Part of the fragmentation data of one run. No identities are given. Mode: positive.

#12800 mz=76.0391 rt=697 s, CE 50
{"ions": [[48.6791, 704], [63.3608, 999], [71.5202, 684], [76.0396, 975]]}

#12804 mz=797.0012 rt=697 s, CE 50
{"ions": [[723.6000, 999]]}

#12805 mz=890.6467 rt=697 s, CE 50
{"ions": [[661.3094, 999]]}

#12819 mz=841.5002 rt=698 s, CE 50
{"ions": [[774.5905, 999]]}

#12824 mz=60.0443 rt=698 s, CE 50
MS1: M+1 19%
{"ions": [[42.0337, 15], [43.0178, 373], [60.0443, 999]]}

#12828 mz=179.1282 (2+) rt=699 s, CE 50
{"ions": [[59.0729, 127], [60.0809, 108], [67.0542, 315], [70.0651, 531], [84.0807, 999], [85.0648, 190], [92.0784, 233], [147.6125, 226], [152.0706, 303], [179.1287, 268], [183.1497, 159], [228.1705, 394], [229.1545, 213], [340.2232, 197]]}

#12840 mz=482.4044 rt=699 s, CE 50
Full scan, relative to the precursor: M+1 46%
{"ions": [[62.0251, 754], [127.1406, 868], [229.8530, 864], [329.9125, 999]]}

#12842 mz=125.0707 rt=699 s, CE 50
{"ions": [[107.0602, 999], [125.0704, 874]]}

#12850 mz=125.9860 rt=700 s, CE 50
{"ions": [[79.9946, 485], [84.9595, 595], [108.0447, 999]]}

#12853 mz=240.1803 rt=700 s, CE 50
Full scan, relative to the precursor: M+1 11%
{"ions": [[58.0652, 999], [91.5154, 537]]}

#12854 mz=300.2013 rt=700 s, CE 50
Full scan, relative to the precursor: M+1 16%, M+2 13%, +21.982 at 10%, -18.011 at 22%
{"ions": [[53.5509, 951], [56.9685, 955], [68.6095, 940], [106.5871, 999]]}

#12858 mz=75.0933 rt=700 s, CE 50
{"ions": [[41.1597, 247], [46.0651, 950], [47.0683, 999], [56.2329, 300], [68.9912, 259]]}

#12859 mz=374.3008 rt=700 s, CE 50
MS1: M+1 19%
{"ions": [[58.9602, 924], [70.0572, 999], [76.8185, 829], [101.4313, 996], [294.7361, 900]]}

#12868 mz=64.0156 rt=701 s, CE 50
{"ions": [[48.1093, 810], [62.2043, 999]]}

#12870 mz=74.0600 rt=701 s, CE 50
{"ions": [[46.0651, 999], [74.0601, 61]]}

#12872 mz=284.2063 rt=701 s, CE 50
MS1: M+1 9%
{"ions": [[90.8962, 959], [132.2381, 943], [224.3278, 999]]}

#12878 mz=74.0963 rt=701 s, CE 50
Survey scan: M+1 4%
{"ions": [[46.0650, 117], [74.0964, 999]]}

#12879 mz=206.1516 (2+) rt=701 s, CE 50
{"ions": [[58.0651, 326], [59.0729, 21], [60.0807, 93], [70.0651, 188], [84.0807, 366], [98.0964, 17], [128.1069, 38], [138.0914, 45], [144.1383, 17], [183.1493, 37], [184.1565, 55], [206.1519, 999], [240.1715, 17], [241.1545, 125]]}

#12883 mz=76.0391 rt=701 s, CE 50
{"ions": [[45.5712, 679], [46.7203, 931], [53.0932, 729], [58.0653, 999], [76.0393, 842]]}

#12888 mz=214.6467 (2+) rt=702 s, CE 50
{"ions": [[57.7544, 554], [59.5296, 674], [76.5240, 728], [84.0810, 940], [85.4424, 581], [92.0102, 612], [94.0624, 643], [294.2177, 999], [401.9131, 746]]}

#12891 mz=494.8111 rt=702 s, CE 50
{"ions": [[77.2504, 665], [77.5375, 794], [83.2884, 654], [85.5380, 672], [94.6339, 774], [116.4476, 713], [125.6546, 999], [168.1889, 742], [218.1003, 714], [233.3605, 919], [318.7925, 711]]}

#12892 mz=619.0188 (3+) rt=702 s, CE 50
{"ions": [[150.4908, 832], [194.1625, 875], [224.6260, 965], [612.7211, 841], [862.1315, 999], [1082.2690, 888]]}

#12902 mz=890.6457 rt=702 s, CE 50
{"ions": [[466.4819, 999]]}

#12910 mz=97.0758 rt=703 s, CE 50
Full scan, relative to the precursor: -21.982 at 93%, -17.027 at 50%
{"ions": [[93.0935, 96], [97.0759, 999]]}

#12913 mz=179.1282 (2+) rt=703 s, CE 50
{"ions": [[60.0807, 121], [67.0541, 268], [70.0650, 446], [84.0807, 999], [85.0647, 163], [92.0781, 274], [147.6124, 193], [152.0704, 317], [169.0976, 108], [179.1282, 329], [183.1486, 153], [228.1706, 369], [229.1538, 237], [340.2202, 108]]}

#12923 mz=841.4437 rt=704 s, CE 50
{"ions": [[450.6894, 999], [680.7751, 861]]}

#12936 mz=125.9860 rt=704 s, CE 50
{"ions": [[44.0017, 315], [84.9597, 462], [108.0445, 999], [111.9274, 295]]}

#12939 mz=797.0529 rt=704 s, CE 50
{"ions": [[1252.5214, 950], [1435.9558, 875], [3131.2163, 913], [5120.1182, 999]]}

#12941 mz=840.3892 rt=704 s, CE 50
{"ions": [[108.2217, 844], [110.0716, 864], [185.1270, 867], [215.9910, 999], [323.5784, 944], [350.5047, 976]]}

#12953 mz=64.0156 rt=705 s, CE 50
{"ions": [[47.1152, 999], [55.0094, 924], [55.5276, 919]]}

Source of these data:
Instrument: Thermo Orbitrap Exploris 240
Run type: pooled QC
Sample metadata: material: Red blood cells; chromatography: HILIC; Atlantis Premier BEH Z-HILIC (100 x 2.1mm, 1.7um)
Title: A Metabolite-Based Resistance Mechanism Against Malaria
